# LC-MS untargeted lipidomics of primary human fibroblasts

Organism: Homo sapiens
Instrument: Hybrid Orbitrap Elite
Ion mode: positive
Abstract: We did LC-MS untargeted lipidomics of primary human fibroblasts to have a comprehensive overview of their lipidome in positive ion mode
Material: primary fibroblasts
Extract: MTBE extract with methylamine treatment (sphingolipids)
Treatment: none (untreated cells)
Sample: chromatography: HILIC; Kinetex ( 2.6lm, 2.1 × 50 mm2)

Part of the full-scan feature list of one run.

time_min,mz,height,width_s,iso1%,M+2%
7.14,353.252,4.8e3,10,-,-
7.14,667.643,4.1e3,7,-,-
7.14,244.206,3.9e3,12,-,-
7.15,413.337,8.4e3,2,-,-
7.15,327.253,5.9e3,4,-,-
7.15,209.154,3.5e3,8,-,-
7.16,223.154,7.2e3,38,-,-
7.16,367.281,6.4e3,15,-,-
7.16,450.341,6.1e3,23,-,-
7.16,386.290,4.9e3,15,-,-
7.16,612.411,4.7e3,7,-,-
7.16,487.345,4.0e3,11,-,-
7.16,513.835,3.9e3,21,-,-
7.16,207.194,3.9e3,12,-,-
7.18,402.094,8.9e3,16,-,-
7.18,254.197,6.1e3,21,-,-
7.18,330.264,5.6e3,20,-,-
7.18,338.218,5.2e3,6,-,-
7.18,442.316,5.2e3,13,-,-
7.18,445.408,5.0e3,7,-,-
7.18,836.769,4.3e3,7,-,-
7.19,297.114,7.6e3,7,-,-
7.19,572.415,6.8e3,7,-,-
7.19,340.212,6.1e3,11,-,-
7.19,370.295,5.1e3,6,-,-
7.19,502.374,4.8e3,16,-,-
7.19,640.442,4.1e3,9,-,-
7.21,416.373,1.8e4,5,-,-
7.21,598.431,8.1e3,14,-,-
7.21,570.457,7.7e3,15,-,-
7.21,498.415,7.0e3,6,-,-
7.21,252.997,5.4e3,11,-,-
7.21,459.351,5.2e3,14,-,-
7.21,369.125,5.1e3,9,-,-
7.21,796.739,4.1e3,10,-,-
7.22,530.368,6.9e3,6,-,-
7.22,386.082,6.3e3,16,-,-
7.22,442.400,6.0e3,26,-,-
7.22,521.440,5.5e3,5,-,-
7.22,382.244,4.1e3,5,-,-
7.23,242.072,8.7e3,24,-,-
7.23,428.373,8.0e3,17,-,-
7.23,354.285,7.4e3,7,-,-
7.23,284.207,7.0e3,7,-,-
7.23,540.389,6.1e3,12,-,-
7.23,427.317,6.0e3,29,-,-
7.23,209.139,5.9e3,13,-,-
7.23,312.133,5.8e3,31,-,-
7.23,328.197,5.8e3,15,-,-
7.23,628.442,3.8e3,6,-,-
7.23,245.137,3.7e3,7,-,-
7.25,313.127,1.6e4,20,-,-
7.25,458.384,7.0e3,27,-,-
7.25,322.259,4.9e3,15,-,-
7.25,474.342,4.6e3,7,-,-
7.25,541.384,4.5e3,5,-,-
7.25,1146.332,4.2e3,11,-,-
7.26,315.178,1.3e4,5,-,-
7.26,359.204,1.2e4,28,-,-
7.26,400.072,9.9e3,16,-,-
7.26,284.101,5.6e3,5,-,-
7.26,352.270,5.1e3,8,-,-
7.26,421.346,4.8e3,9,-,-
7.26,544.348,4.8e3,7,-,-
7.26,286.238,3.7e3,8,-,-
7.27,223.989,5.5e3,7,-,-
7.27,417.377,4.1e3,12,-,-
7.29,206.243,1.3e4,16,-,-
7.29,415.325,5.2e3,9,-,-
7.29,296.171,3.4e3,4,-,-
7.30,394.353,6.6e3,39,-,-
7.30,907.259,6.2e3,11,-,-
7.30,283.175,4.8e3,18,-,-
7.30,215.126,4.3e3,22,-,-
7.32,479.392,6.7e3,21,-,-
7.32,337.212,6.6e3,7,-,-
7.32,396.314,6.1e3,7,-,-
7.32,327.253,5.5e3,7,-,-
7.32,586.395,5.3e3,6,-,-
7.32,393.291,5.2e3,5,-,-
7.32,296.259,5.0e3,8,-,-
7.32,354.228,4.9e3,14,-,-
7.32,314.233,4.7e3,7,-,-
7.32,1503.277,4.7e3,11,-,-
7.32,270.279,4.7e3,3,-,-
7.32,234.149,4.4e3,9,-,-
7.32,515.377,4.4e3,7,-,-
7.32,499.382,4.4e3,12,-,-
7.33,300.217,1.0e4,8,-,-
7.33,540.425,8.8e3,15,-,-
7.33,544.384,7.2e3,25,-,-
7.33,511.374,5.9e3,9,-,-
7.33,644.494,5.7e3,17,-,-
7.33,501.361,5.6e3,7,-,-
7.33,256.176,5.0e3,26,-,-
7.33,353.252,4.0e3,12,-,-
7.33,227.176,3.7e3,12,-,-
7.33,346.259,3.4e3,10,-,-
7.34,210.185,5.9e3,11,-,-
7.34,980.278,5.4e3,9,-,-
7.34,574.395,4.3e3,4,-,-
7.34,252.181,4.1e3,11,-,-
7.36,291.253,6.4e3,17,-,-
7.36,544.420,4.9e3,4,-,-
7.36,512.431,4.5e3,3,-,-
7.37,626.463,7.5e3,10,-,-
7.37,402.285,6.2e3,7,-,-
7.37,751.562,5.7e3,7,-,-
7.37,204.123,3.1e3,4,-,-
7.38,277.201,1.1e4,35,-,-
7.38,228.269,8.6e3,11,-,-
7.38,450.321,8.4e3,23,-,-
7.38,527.413,6.0e3,8,-,-
7.38,612.181,5.3e3,4,-,-
7.38,297.243,5.3e3,16,-,-
7.38,309.243,4.5e3,10,-,-
7.38,289.086,3.6e3,7,-,-
7.40,344.228,6.0e3,15,-,-
7.40,385.061,5.9e3,16,-,-
7.40,368.243,5.0e3,10,-,-
7.40,388.254,4.4e3,14,-,-
7.40,331.169,3.6e3,7,-,-
7.41,249.206,1.1e4,16,-,-
7.41,268.212,6.2e3,33,-,-
7.41,460.327,5.9e3,7,-,-
7.41,596.452,5.2e3,13,-,-
7.41,824.771,4.4e3,11,-,-
7.41,436.400,3.9e3,7,-,-
7.43,373.220,2.2e4,6,-,-
7.43,347.183,2.2e4,6,-,-
7.43,214.040,1.7e4,8,-,-
7.43,332.213,1.2e4,5,-,-
7.43,259.152,1.2e4,4,-,-
7.43,216.038,1.0e4,7,-,-
7.43,384.296,1.0e4,27,-,-
7.43,242.072,9.4e3,6,-,-
7.43,245.082,8.2e3,8,-,-
7.43,760.219,7.2e3,16,-,-
7.43,389.194,6.6e3,12,-,-
7.43,261.096,6.4e3,6,-,-
7.43,413.337,6.2e3,29,-,-
7.43,346.137,5.7e3,7,-,-
7.43,367.283,5.3e3,7,-,-
7.43,540.446,5.2e3,5,-,-
7.43,233.071,5.0e3,8,-,-
7.44,224.128,6.9e3,7,-,-
7.44,485.358,6.6e3,15,-,-
7.44,364.342,6.5e3,17,-,-
7.44,502.374,5.7e3,15,-,-
7.44,427.378,4.8e3,7,-,-
7.44,566.570,4.8e3,15,-,-
7.44,277.216,4.5e3,9,-,-
7.44,279.232,4.4e3,7,-,-
7.44,363.311,4.0e3,8,-,-
7.44,238.217,3.7e3,7,-,-
7.45,554.441,6.4e3,28,-,-
7.45,261.131,6.2e3,5,-,-
7.45,400.379,6.1e3,4,-,-
7.45,493.408,5.3e3,40,-,-
7.45,397.295,5.0e3,7,-,-
7.45,570.457,5.0e3,22,-,-
7.45,516.389,4.6e3,7,-,-
7.45,555.400,4.3e3,9,-,-
7.45,307.248,4.2e3,7,-,-
7.45,413.290,4.0e3,6,-,-
7.47,529.393,6.6e3,11,-,-
7.47,429.340,5.4e3,9,-,-
7.47,388.079,4.9e3,15,-,-
7.48,300.202,5.8e3,21,-,-
7.48,289.085,5.4e3,10,-,-
7.49,459.351,7.2e3,7,-,-
7.49,443.356,6.1e3,8,-,-
7.49,1146.330,4.7e3,13,-,-
7.51,396.314,6.4e3,6,-,-
7.51,471.387,5.7e3,7,-,-
7.51,557.424,5.6e3,6,-,-
7.51,558.400,5.5e3,14,-,-
7.51,445.335,5.4e3,9,-,-
7.51,373.314,5.1e3,7,-,-
7.51,338.217,4.4e3,13,-,-
7.51,761.219,4.2e3,9,-,-
7.52,399.322,6.4e3,12,-,-
7.52,530.405,6.1e3,5,-,-
7.52,612.182,4.9e3,8,-,-
7.52,255.196,3.8e3,7,-,-
7.53,628.442,6.6e3,4,-,-
7.53,363.172,5.8e3,30,-,-
7.53,501.398,5.3e3,11,-,-
7.53,276.269,4.2e3,4,-,-
7.53,252.217,3.3e3,4,-,-
7.53,234.186,2.8e3,4,-,-
7.55,332.213,7.5e3,12,-,-
7.55,372.347,7.2e3,13,-,-
7.55,546.363,5.7e3,8,-,-
7.55,514.337,4.4e3,12,-,-
7.55,612.410,4.1e3,6,-,-
7.56,363.293,9.5e3,12,-,-
7.56,277.144,6.8e3,10,-,-
7.56,368.243,6.1e3,6,-,-
7.56,301.141,5.9e3,42,-,-
